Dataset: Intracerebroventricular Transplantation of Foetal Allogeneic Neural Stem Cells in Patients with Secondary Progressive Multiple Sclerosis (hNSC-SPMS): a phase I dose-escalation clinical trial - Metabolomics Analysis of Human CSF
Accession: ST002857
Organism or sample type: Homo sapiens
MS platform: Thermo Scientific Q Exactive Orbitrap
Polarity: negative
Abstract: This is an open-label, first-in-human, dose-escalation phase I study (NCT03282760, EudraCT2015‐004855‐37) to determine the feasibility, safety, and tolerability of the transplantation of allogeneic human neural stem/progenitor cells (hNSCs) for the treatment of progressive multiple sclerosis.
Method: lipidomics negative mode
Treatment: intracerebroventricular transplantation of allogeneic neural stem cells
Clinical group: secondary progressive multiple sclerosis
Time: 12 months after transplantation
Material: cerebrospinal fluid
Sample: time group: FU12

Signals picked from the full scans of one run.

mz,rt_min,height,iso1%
150.9878,0.52,6.3e4,-
307.9316,0.52,1.4e4,-
305.1622,0.52,1.4e4,-
324.9254,0.52,1.3e4,-
225.0616,0.53,8.7e4,-
135.0552,0.53,2.8e4,-
433.0194,0.53,1.7e4,-
308.9304,0.53,1.3e4,-
249.1245,0.53,1.3e4,-
247.0439,0.53,1.2e4,-
310.9313,0.54,2.0e4,-
247.0312,0.54,1.8e4,-
204.0774,0.54,1.7e4,-
276.9919,0.54,1.1e4,-
228.1140,0.54,1.1e4,-
806.9864,0.54,1.0e4,-
305.0312,0.54,5.2e4,-
284.0301,0.54,3.4e4,-
269.0132,0.54,2.9e4,-
243.0357,0.54,2.5e4,-
326.9263,0.54,2.1e4,-
447.0641,0.54,1.6e4,-
299.1513,0.54,1.2e4,-
288.1468,0.54,1.1e4,-
440.9979,0.54,1.0e4,-
302.1623,0.55,9.4e3,-
169.0861,0.55,9.0e3,-
181.0350,0.56,3.8e4,-
242.0377,0.56,2.7e4,-
165.0772,0.56,1.1e4,-
213.1240,0.57,2.2e4,-
226.0287,0.57,1.3e4,-
187.0976,0.57,1.0e4,-
191.1183,0.57,8.3e3,-
155.0815,0.57,3.5e4,-
173.0711,0.57,2.4e4,-
157.0510,0.57,2.0e4,-
140.0818,0.57,1.6e4,-
282.1461,0.57,1.1e4,-
276.1718,0.57,1.0e4,-
199.0975,0.57,8.8e3,-
170.0926,0.58,1.4e4,-
522.0835,0.58,1.1e4,-
426.0224,0.58,9.2e3,-
144.0556,0.59,1.9e4,-
154.1057,0.59,9.9e3,-
323.0212,0.59,9.3e3,-
183.0666,0.59,8.4e3,-
328.9427,0.59,1.0e4,-
200.1732,0.59,9.7e3,-
158.9381,0.60,3.2e4,-
447.0826,0.61,1.0e4,-
201.9403,0.61,1.0e4,-
190.0616,0.61,8.3e3,-
133.0508,0.61,8.2e3,-
278.1512,0.62,1.8e4,-
351.0163,0.62,1.7e4,-
218.1295,0.62,1.6e4,-
270.1359,0.62,1.3e4,-
142.0399,0.62,8.8e3,-
301.1444,0.62,8.4e3,-
161.0710,0.62,3.2e4,-
134.0460,0.62,1.1e4,-
191.1013,0.62,7.5e3,-
182.1179,0.63,9.0e3,-
179.1182,0.64,9.3e3,-
272.1513,0.64,8.3e3,-
191.0820,0.64,3.8e4,-
204.9398,0.64,1.6e4,-
219.0884,0.64,1.0e4,-
207.0771,0.64,9.6e3,-
185.1288,0.64,9.4e3,-
172.0872,0.64,9.2e3,-
595.1007,0.64,9.0e3,-
194.1293,0.64,8.8e3,-
142.0498,0.64,8.6e3,-
249.1439,0.64,7.4e3,-
175.0617,0.65,1.8e4,-
244.1092,0.65,1.0e4,-
324.1930,0.65,9.0e3,-
163.0504,0.65,8.5e3,-
304.1669,0.65,7.8e3,-
284.9909,0.65,7.3e3,-
207.0882,0.66,1.2e4,-
524.1354,0.66,1.0e4,-
209.1040,0.66,9.7e3,-
164.0901,0.66,7.4e3,-
232.1201,0.67,1.2e4,-
320.1981,0.67,1.2e4,-
298.1774,0.68,8.2e3,-
257.1405,0.69,9.2e3,-
200.0929,0.69,7.5e3,-
212.0931,0.69,7.5e3,-
241.1192,0.69,1.5e4,-
211.1336,0.69,8.7e3,-
158.0352,0.69,7.9e3,-
316.1779,0.69,7.7e3,-
150.0744,0.70,8.3e3,-
156.8939,0.71,6.9e4,-
127.0865,0.71,4.0e4,-
179.0706,0.71,9.4e3,-
187.0618,0.71,8.3e3,-
303.1828,0.71,7.1e3,-
183.1131,0.71,8.6e4,-
159.8929,0.71,7.3e4,-
198.9049,0.71,1.6e4,-
129.0545,0.71,8.3e3,-
282.1825,0.71,8.2e3,-
238.9896,0.71,6.7e3,-
244.1202,0.72,1.6e4,-
282.1462,0.72,9.9e3,-
345.0347,0.72,7.5e3,-
746.1382,0.73,9.7e3,-
251.1150,0.73,8.1e3,-
136.0392,0.73,7.4e3,-
149.0710,0.73,8.5e4,-
204.9034,0.73,2.9e4,-
178.0614,0.73,1.6e4,-
237.1357,0.73,1.6e4,-
184.1166,0.73,1.0e4,-
198.0773,0.73,8.6e3,-
230.1298,0.73,8.5e3,-
182.1009,0.73,7.6e3,-
372.0659,0.74,9.6e3,-
244.1554,0.74,7.9e3,-
222.0883,0.76,1.0e4,-
286.9342,0.76,9.1e3,-
447.0826,0.76,8.3e3,-
159.0667,0.76,2.5e4,-
213.0778,0.76,8.2e3,-
232.1553,0.76,8.0e3,-
200.1732,0.77,8.9e3,-
194.8827,0.77,8.2e3,-
128.0341,0.77,8.1e3,-
337.2363,0.77,8.0e3,-
191.9832,0.77,7.5e3,-
237.9926,0.77,6.9e3,-
162.8925,0.78,1.1e5,-
160.8918,0.78,7.7e4,-
164.8946,0.78,4.5e4,-
158.8922,0.78,4.3e4,-
203.9042,0.78,1.3e4,-
160.0970,0.78,1.1e4,-
137.0345,0.78,1.1e4,-
249.1437,0.78,8.1e3,-
161.8931,0.78,4.5e4,-
264.9520,0.78,2.4e4,-
304.1670,0.78,9.4e3,-
294.1462,0.78,8.9e3,-
281.1873,0.78,8.6e3,-
239.2016,0.78,7.8e3,-
154.0975,0.79,2.6e4,-
160.0871,0.79,1.3e4,-
277.1309,0.79,9.2e3,-
212.0930,0.79,7.7e3,-
134.0712,0.80,1.1e4,-
307.1778,0.80,7.1e3,-
180.0771,0.80,2.2e4,-
168.1133,0.80,1.7e4,-
226.1195,0.80,1.6e4,-
160.0507,0.80,1.5e4,-
221.0929,0.80,1.1e4,-
242.1045,0.80,9.4e3,-
226.1084,0.80,9.1e3,-
271.1666,0.80,8.8e3,-
238.8916,0.80,8.5e3,-
214.1085,0.80,8.4e3,-
320.1981,0.80,8.2e3,-
300.1469,0.80,7.6e3,-
130.0861,0.80,7.2e3,-
202.9028,0.81,2.1e4,-
145.0510,0.81,1.7e4,-
138.0661,0.81,1.5e4,-
131.0352,0.81,1.3e4,-
426.0223,0.81,1.2e4,-
218.1043,0.81,9.6e3,-
215.1398,0.81,9.5e3,-
133.0759,0.81,9.4e3,-
237.1437,0.81,8.2e3,-
137.0709,0.82,1.0e5,-
327.1930,0.82,7.6e3,-
192.9580,0.82,6.8e3,-
125.0708,0.83,2.7e4,-
227.0935,0.83,1.1e4,-
671.0993,0.83,9.7e3,-
252.1719,0.83,8.6e3,-
208.0975,0.83,8.1e3,-
236.1041,0.84,1.8e4,-
319.1776,0.84,1.0e4,-
524.1358,0.84,8.8e3,-
149.0597,0.84,8.1e3,-
271.2281,0.85,9.9e3,-
198.9412,0.85,9.8e3,-
194.8827,0.85,8.5e3,-
182.1009,0.85,8.4e3,-
128.0341,0.85,8.3e3,-
168.9985,0.85,8.2e3,-
133.0508,0.85,8.0e3,-
150.0663,0.85,9.7e4,-
151.0866,0.85,5.2e4,-
186.0774,0.85,8.8e3,-
237.0438,0.85,8.4e3,-
231.1138,0.85,7.8e3,-
229.1190,0.85,7.5e3,-
239.2015,0.85,7.2e3,-
190.0978,0.86,8.0e4,11
177.0770,0.86,3.7e4,-
136.0505,0.86,1.9e4,-
145.0760,0.86,1.4e4,-
194.1293,0.86,1.2e4,-
230.1044,0.86,1.2e4,-
160.0970,0.86,9.7e3,-
285.1359,0.86,9.7e3,-
200.0930,0.86,8.9e3,-
372.0660,0.86,8.1e3,-
164.0820,0.87,9.2e4,11
184.0095,0.87,1.2e4,-
161.0823,0.87,1.1e4,-
167.1181,0.87,1.0e4,-
226.1559,0.87,9.9e3,-
199.0976,0.87,8.1e3,-
242.1044,0.87,7.6e3,-
281.1873,0.87,7.6e3,-
246.1356,0.87,7.5e3,-
194.0817,0.87,9.6e3,-
209.1040,0.87,8.9e3,-
201.1239,0.87,8.4e3,-
162.0187,0.87,8.3e3,-
298.1774,0.88,9.0e3,-
299.1514,0.88,8.2e3,-
277.1559,0.88,8.0e3,-
294.1825,0.89,1.5e4,-
255.1252,0.89,9.5e3,-
253.8662,0.89,8.8e3,-
230.0934,0.89,8.2e3,-
272.1514,0.89,7.5e3,-
234.8718,0.90,1.4e4,-
253.1196,0.90,9.5e3,-
201.9038,0.91,1.9e4,-
129.0545,0.91,8.0e3,-
131.0603,0.92,1.8e4,-
508.1216,0.92,1.4e4,-
186.0666,0.92,1.1e4,-
242.8728,0.92,9.2e3,-
232.1552,0.92,7.3e3,-
524.1352,0.92,7.0e3,-
293.1762,0.92,1.1e4,-
282.1825,0.92,1.0e4,-
194.9811,0.92,9.2e3,-
251.1150,0.92,7.5e3,-
225.1857,0.93,8.8e3,-
203.1184,0.93,8.4e3,-
237.1437,0.93,7.2e3,-
158.0352,0.94,8.9e3,-
400.9986,0.94,8.0e3,-
252.1717,0.94,7.2e3,-
327.1928,0.94,6.4e3,-
265.1308,0.94,9.0e3,-
197.1177,0.94,7.9e3,-
290.1514,0.95,1.0e4,-
265.1672,0.96,9.8e3,-
172.0872,0.96,8.5e3,-
198.0770,0.96,8.0e3,-
277.1559,0.96,7.2e3,-
203.0820,0.96,8.8e3,-
214.1084,0.96,7.5e3,-
242.1045,0.96,7.1e3,-
263.1403,0.97,9.5e3,-
247.1451,0.97,9.4e3,-
154.1057,0.97,9.2e3,-
173.1036,0.97,7.7e3,-
239.8712,0.97,7.1e3,-
244.1092,0.98,1.2e4,-
161.0823,0.98,1.1e4,-
305.1622,0.98,1.1e4,-
320.1982,0.98,8.0e3,-
229.1191,0.98,7.9e3,-
396.9717,0.98,6.7e3,-
223.1278,0.98,6.6e3,-
250.8671,0.98,8.6e3,-
256.1302,0.98,7.8e3,-
240.8706,0.99,2.3e4,-
243.1349,0.99,1.1e4,-
302.1622,0.99,8.1e3,-
175.1331,0.99,7.6e3,-
165.0853,0.99,7.6e3,-
222.0881,0.99,7.4e3,-
303.1464,0.99,6.2e3,-
173.0923,1.00,8.6e3,-
200.0928,1.00,7.4e3,-
223.1336,1.00,1.6e4,-
237.8709,1.00,1.5e4,-
257.1508,1.00,1.4e4,-
252.1718,1.00,8.0e3,-
134.0599,1.00,7.7e3,-
176.0921,1.01,1.2e4,-
255.0547,1.01,1.2e4,-
236.8703,1.01,1.1e4,-
130.0861,1.01,7.1e3,-
212.0930,1.01,7.1e3,-
399.0401,1.02,1.2e4,-
215.1398,1.02,8.2e3,-
324.1932,1.03,9.1e3,-
282.9950,1.03,8.0e3,-
244.9975,1.03,7.5e3,-
177.0855,1.03,6.3e3,-
235.1088,1.04,1.1e4,-
194.8826,1.04,8.7e3,-
377.0582,1.04,1.6e4,-
271.2281,1.04,9.5e3,-
191.1013,1.05,7.9e3,-
271.1665,1.06,1.1e4,-
150.0744,1.06,8.2e3,-
232.1552,1.06,8.2e3,-
201.1240,1.06,7.3e3,-
231.1345,1.06,1.6e4,-
375.0246,1.06,9.7e3,-
179.0705,1.06,9.0e3,-
207.0880,1.06,8.9e3,-
265.1673,1.06,8.5e3,-
237.1608,1.06,7.5e3,-
746.1378,1.06,7.2e3,-
148.0758,1.07,3.0e4,-
257.2396,1.07,1.2e4,-
237.9926,1.07,9.2e3,-
239.8714,1.08,9.0e3,-
238.9688,1.08,7.0e3,-
175.0869,1.09,2.7e4,-
160.9345,1.09,1.0e4,-
256.8658,1.09,1.9e4,-
329.0214,1.09,1.3e4,-
270.2157,1.09,1.2e4,-
201.1030,1.09,1.2e4,-
142.0400,1.09,9.5e3,-
140.0706,1.10,7.6e4,-
163.0867,1.10,7.2e4,21
242.2207,1.10,2.2e4,-
225.1604,1.10,2.1e4,-
199.1083,1.10,2.0e4,-
206.9056,1.10,1.4e4,-
191.1283,1.10,1.4e4,-
301.1444,1.10,1.2e4,-
146.0812,1.10,1.1e4,-
177.1025,1.11,3.4e4,-
186.1128,1.11,2.9e4,-
165.1024,1.11,2.8e4,-
241.1557,1.11,2.4e4,-
297.2437,1.11,2.3e4,-
384.9499,1.11,1.9e4,-
171.0191,1.11,1.5e4,-
142.0497,1.11,1.1e4,-
143.0815,1.11,1.1e4,-
134.0599,1.11,1.1e4,-
156.8938,1.11,5.9e4,-
222.9370,1.11,5.3e4,-
400.9448,1.11,3.1e4,-
322.1772,1.11,2.6e4,-
183.0767,1.11,2.3e4,-
206.1292,1.11,2.0e4,-
308.1618,1.11,1.9e4,-
277.1669,1.11,1.9e4,-
200.9031,1.11,1.5e4,-
403.0531,1.11,1.3e4,-
161.0821,1.11,1.1e4,-
218.0060,1.12,8.1e4,-
143.0451,1.12,7.3e4,-
238.6718,1.12,7.1e4,-
223.3807,1.12,5.5e4,-
223.6763,1.12,4.1e4,-
275.1143,1.12,3.3e4,-
139.0502,1.12,1.6e4,-
225.7569,1.12,1.6e4,-
308.1980,1.12,1.2e4,-
206.1179,1.12,1.2e4,-
151.0695,1.12,1.1e4,-
149.0597,1.12,1.0e4,-
239.4454,1.13,8.6e4,-
171.1018,1.13,3.9e4,-
224.6708,1.13,2.4e4,-
394.9463,1.13,1.9e4,-
238.8701,1.13,1.8e4,-
397.9449,1.13,1.8e4,-
176.0919,1.13,1.7e4,-
399.9446,1.13,1.7e4,-
192.9806,1.13,1.6e4,-
203.9043,1.13,1.5e4,-
183.1020,1.13,1.4e4,-
396.9440,1.13,1.1e4,-
132.9222,1.13,6.8e3,-
193.0977,1.13,5.4e4,-
250.1560,1.13,4.1e4,-
153.0659,1.13,4.0e4,-
130.0398,1.13,3.5e4,-
216.1138,1.13,2.7e4,-
242.1396,1.13,2.5e4,-
238.1197,1.13,2.2e4,-
264.1716,1.13,1.8e4,-
238.9564,1.13,1.6e4,-
194.0815,1.13,1.5e4,-
144.1019,1.13,1.3e4,-
